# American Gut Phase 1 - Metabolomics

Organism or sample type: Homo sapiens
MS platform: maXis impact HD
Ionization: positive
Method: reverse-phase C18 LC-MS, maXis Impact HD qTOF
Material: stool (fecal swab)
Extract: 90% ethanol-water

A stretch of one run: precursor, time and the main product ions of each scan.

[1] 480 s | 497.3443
m_z: [81.0728,86.0586,96.0510,98.9902,123.1126,133.0829,222.2231,231.0821,246.2124,311.2939,313.3022,387.3377,442.9164,454.4101,477.6948,494.3980,494.5719,497.3426]
I: [3.0,2.6,5.0,2.6,2.1,2.4,3.1,4.2,2.9,2.5,2.9,2.5,2.3,3.7,2.1,4.2,3.7,100.0]

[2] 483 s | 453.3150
m_z: [97.0989,98.9822,111.1131,196.9586,230.9722,257.2421,311.2986,388.2456,453.3190]
I: [4.8,7.7,6.0,5.8,3.7,4.4,7.1,4.4,100.0]

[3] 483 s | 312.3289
m_z: [109.1046,111.1156,117.0723,143.1146,153.1267,199.0989,203.8839,224.2438,247.2362,270.2808,296.0974,297.1528,310.0264,310.3081]
I: [39.6,25.3,35.2,25.3,36.3,26.4,23.1,28.6,24.2,25.3,24.2,28.6,20.9,100.0]

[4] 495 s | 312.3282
m_z: [105.0739,137.1348,167.1110,252.2355,294.2777,310.3043,312.3297]
I: [9.7,6.0,7.0,6.5,4.9,10.7,100.0]

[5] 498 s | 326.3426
m_z: [83.0861,85.0892,99.0807,125.1309,131.0515,186.2226,251.0017,270.2263,284.2973,285.2959,294.9060,308.2700,324.3030,324.3231,326.3447]
I: [8.5,6.6,6.1,8.0,3.8,5.2,4.5,4.7,12.0,5.4,3.8,4.5,5.2,8.0,100.0]

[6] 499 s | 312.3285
m_z: [97.0628,135.1187,181.0947,293.2822,295.1730,306.9115,308.8400,309.0002,310.3130,312.3271]
I: [8.8,3.7,3.7,4.2,5.9,2.9,3.1,2.5,4.5,100.0]

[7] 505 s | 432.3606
m_z: [95.0849,98.9835,111.1169,116.9946,123.0829,152.0895,164.0887,165.0909,177.1677,189.0944,191.1076,192.1121,197.0176,210.1415,261.2591,281.1156,311.2947,432.3575]
I: [4.9,100.0,6.4,10.8,5.9,4.9,12.5,4.7,4.3,7.1,27.4,14.8,7.5,4.9,4.9,4.3,5.0,9.0]

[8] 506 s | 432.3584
m_z: [98.9855,113.0931,116.9962,143.1038,163.1451,164.0779,165.0936,167.0709,169.0721,177.1150,191.1099,198.9902,213.0061,216.9930,229.0010,267.1658,389.2614,430.3872]
I: [100.0,7.7,6.3,5.3,5.4,6.8,9.5,5.4,5.3,5.8,40.6,11.2,5.6,5.3,8.8,8.1,5.3,5.1]

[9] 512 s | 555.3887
m_z: [87.0469,89.0604,95.0489,175.1398,194.1112,196.1409,227.1993,251.1807,258.2242,281.2630,311.2986,319.2232,377.3088,495.3419,553.3429,553.4058,553.7714,555.3883]
I: [6.0,5.5,6.0,5.7,6.9,5.3,5.3,6.0,5.2,8.9,7.9,6.2,5.2,5.8,6.5,9.1,6.2,100.0]

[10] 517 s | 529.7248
m_z: [77.0576,115.0771,117.0931,137.1029,146.1114,175.1358,199.1637,200.1722,207.2199,229.1399,233.1749,234.1792,289.2024,339.3272,452.3894,509.3950,527.2836,527.3922]
I: [9.6,21.4,100.0,20.9,8.6,24.7,9.6,8.3,7.8,9.9,55.5,8.0,11.0,15.6,8.0,8.3,8.6,39.1]

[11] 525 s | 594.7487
m_z: [86.0588,87.0428,117.0555,117.0909,131.1091,160.1359,175.1371,205.0945,227.1994,233.1750,244.1680,269.1945,291.7322,310.3098,312.3358,321.2859,355.0763,591.3585]
I: [19.9,41.2,100.0,76.4,15.7,22.7,40.3,15.3,54.2,46.3,22.2,21.3,23.6,45.4,17.1,18.1,17.1,22.7]

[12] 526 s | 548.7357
m_z: [95.0880,99.0794,101.0951,108.0895,117.0894,137.1098,146.1095,175.1353,199.1703,200.1727,227.2017,233.1760,262.1939,264.2667,292.2169,309.2269,311.2932,312.2927]
I: [12.7,13.4,16.3,13.1,100.0,16.0,18.6,66.0,84.0,18.3,82.7,43.8,13.4,21.2,14.4,18.3,25.5,14.4]

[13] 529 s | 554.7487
m_z: [95.0868,117.0900,128.1571,146.1123,157.1045,175.1327,186.1247,191.1782,215.1448,227.2011,228.2085,233.1718,244.1641,251.1824,271.2565,273.1738,305.1662,371.2310]
I: [16.9,100.0,16.9,19.8,22.6,64.9,84.7,23.8,75.0,16.5,15.3,33.1,29.0,15.3,16.9,17.3,19.4,15.7]

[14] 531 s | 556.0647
m_z: [81.0314,108.0846,117.0910,137.1080,146.1130,175.1326,176.1378,186.1254,215.1419,233.1809,235.1823,244.1685,262.1959,265.2608,273.1873,291.2152,331.2279,350.2696]
I: [14.2,11.1,100.0,10.3,20.1,88.9,9.4,40.2,26.9,53.2,11.5,31.4,14.2,10.5,12.9,11.7,23.0,9.7]

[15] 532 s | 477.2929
m_z: [87.0422,98.9840,99.9861,113.0316,116.9960,117.0658,137.0081,158.9758,171.0138,234.1911,267.1703,279.2460,309.1067,364.1844,365.1685,366.1752,421.2180,435.3571]
I: [2.4,100.0,2.4,2.2,7.1,2.0,2.3,2.1,2.1,3.2,9.4,2.4,4.8,2.0,11.4,3.6,2.8,13.5]

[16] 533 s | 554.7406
m_z: [81.0299,87.0431,108.0851,115.0753,117.0904,121.9086,146.1143,157.1069,175.1303,186.1240,195.8042,227.2039,233.1750,244.1672,282.2975,283.2628,291.2165,551.3505]
I: [18.7,22.9,18.0,28.7,93.9,15.0,24.5,27.5,100.0,24.5,16.2,30.0,52.6,19.0,14.4,27.5,14.7,24.5]

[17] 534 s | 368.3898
m_z: [131.0872,138.1366,144.1365,159.1157,179.1833,183.1867,198.1886,203.1865,265.0240,299.0494,355.0398,366.1934,366.3224,368.3929]
I: [9.0,7.2,5.1,4.1,7.4,11.0,4.6,5.6,6.7,5.1,5.4,6.2,5.1,100.0]

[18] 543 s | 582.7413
m_z: [81.0320,99.0794,117.0914,151.0960,175.1365,186.1263,227.2017,283.2870,311.7227,315.3125,323.3077,447.2911,467.3255,558.0175,579.5514,580.3845,580.5538,580.8964]
I: [28.2,17.6,100.0,19.3,32.6,55.1,18.9,19.3,14.0,15.3,17.3,15.9,15.9,27.9,17.3,62.5,42.2,47.2]

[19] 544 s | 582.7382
m_z: [81.0318,117.0904,175.1338,186.1219,215.1470,244.1675,247.8266,282.2850,324.2950,339.2942,380.7505,393.9771,419.1248,496.3341,558.0154,579.5495,580.3951,580.8937]
I: [19.2,37.8,18.2,29.9,19.9,24.4,21.0,25.1,17.5,17.9,17.2,16.5,15.5,15.5,35.1,18.2,100.0,61.2]

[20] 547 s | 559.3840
m_z: [87.0442,88.0493,109.0970,117.0887,124.0849,133.0831,134.0433,144.1036,189.1279,218.1495,233.1743,261.1623,266.2828,267.1724,282.2754,283.2612,557.3817,559.3798]
I: [43.7,13.5,17.1,44.8,44.0,12.7,12.7,12.7,13.1,14.7,15.5,17.9,17.1,12.7,18.2,14.3,40.5,100.0]

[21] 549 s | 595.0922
m_z: [81.0320,87.0431,117.0911,146.1145,175.1350,176.1390,186.1231,204.1566,215.1488,233.1738,273.1921,291.2159,309.3273,310.3085,311.2991,349.2496,390.2581,407.2911]
I: [19.2,53.5,100.0,18.6,86.5,12.5,53.2,20.8,32.1,51.3,28.5,26.9,21.5,36.5,24.0,13.5,18.6,26.6]

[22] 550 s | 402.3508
m_z: [121.0650,123.0530,124.0524,135.0828,136.0525,137.0603,138.0674,162.0709,163.0761,177.0920,192.1191,193.1931,277.1835,332.1059,400.2376,400.3140,400.3784,402.3500]
I: [4.1,3.5,4.0,2.5,19.8,27.8,18.4,3.4,2.7,42.8,4.4,2.8,2.4,3.3,2.6,4.6,3.7,100.0]

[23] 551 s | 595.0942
m_z: [87.0449,89.0580,108.0847,115.0744,117.0905,137.1099,146.1126,157.1033,175.1343,186.1226,215.1455,233.1744,234.1785,244.1648,273.1859,291.2262,310.3116,593.5938]
I: [29.9,19.4,19.2,23.9,100.0,17.7,21.8,17.7,72.0,54.7,62.8,56.2,19.2,17.5,16.2,16.5,29.5,17.9]

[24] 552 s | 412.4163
m_z: [81.0681,111.1138,119.0887,133.0601,157.0958,199.1586,231.2211,232.2038,282.2329,312.2876,315.2653,316.2575,353.2262,371.0688,371.1638,394.3597,395.4115,412.4194]
I: [6.9,6.9,5.0,6.2,6.7,5.3,6.0,8.5,5.5,7.8,5.0,6.7,5.0,5.0,5.0,6.4,15.6,100.0]

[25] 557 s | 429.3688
m_z: [97.0992,131.0834,135.1194,163.1112,165.0895,166.0983,167.0728,177.0907,204.0612,205.0614,205.1198,206.1217,220.8412,233.1532,235.2407,303.2444,427.3043,429.3709]
I: [5.9,6.8,8.9,23.7,55.8,12.0,23.0,6.1,6.3,8.4,12.0,6.1,5.9,7.1,6.1,9.2,32.6,100.0]

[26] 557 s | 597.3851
m_z: [81.0296,87.0422,101.0950,108.0841,115.0743,117.0909,118.0945,175.1300,215.1484,233.1745,244.1695,273.1920,291.2086,302.6891,576.5691,577.5861,594.5980,595.3904]
I: [38.6,61.4,13.9,28.1,18.8,100.0,20.7,73.6,38.1,17.0,20.7,21.6,29.3,13.9,31.8,13.9,21.0,17.6]

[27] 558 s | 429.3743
m_z: [96.0849,121.1007,137.0937,163.1096,165.0599,165.0901,166.0888,167.0660,168.0696,177.0923,181.0898,191.1038,289.2147,347.2575,352.8475,427.2587,427.3044,429.3764]
I: [7.6,10.9,9.3,10.7,10.1,62.6,9.9,22.7,9.9,24.1,6.6,10.9,7.8,9.1,9.5,19.3,24.1,100.0]

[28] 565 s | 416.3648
m_z: [119.0858,122.0736,123.0825,136.0845,147.0426,150.0670,150.1133,151.0759,152.0823,164.0824,173.1024,177.0912,191.1050,289.2115,387.3291,413.3039,414.3063,416.3653]
I: [2.7,2.6,2.6,1.5,1.2,8.7,1.3,68.1,7.6,2.8,1.9,6.7,13.5,1.4,1.2,1.3,1.5,100.0]

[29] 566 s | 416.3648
m_z: [119.0846,122.0720,123.0796,135.0809,150.0680,151.0759,152.0798,161.0952,163.0719,164.0833,165.0904,177.0915,191.1081,192.1103,205.1229,220.1411,373.3130,416.3656]
I: [1.4,1.9,1.8,2.3,13.3,63.5,6.6,1.0,2.0,1.1,1.9,4.3,18.7,3.3,2.6,1.2,1.6,100.0]

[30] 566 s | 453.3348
m_z: [81.0628,135.0969,137.1315,145.0872,157.1191,187.0379,195.0973,289.1535,329.1976,381.3317,384.8908,396.4214,411.3679,412.3611,435.3537,450.3786,451.2398,453.3315]
I: [7.7,10.7,13.9,8.3,11.2,44.7,7.4,10.4,7.4,7.4,8.0,9.2,12.7,11.8,12.4,9.2,8.0,100.0]
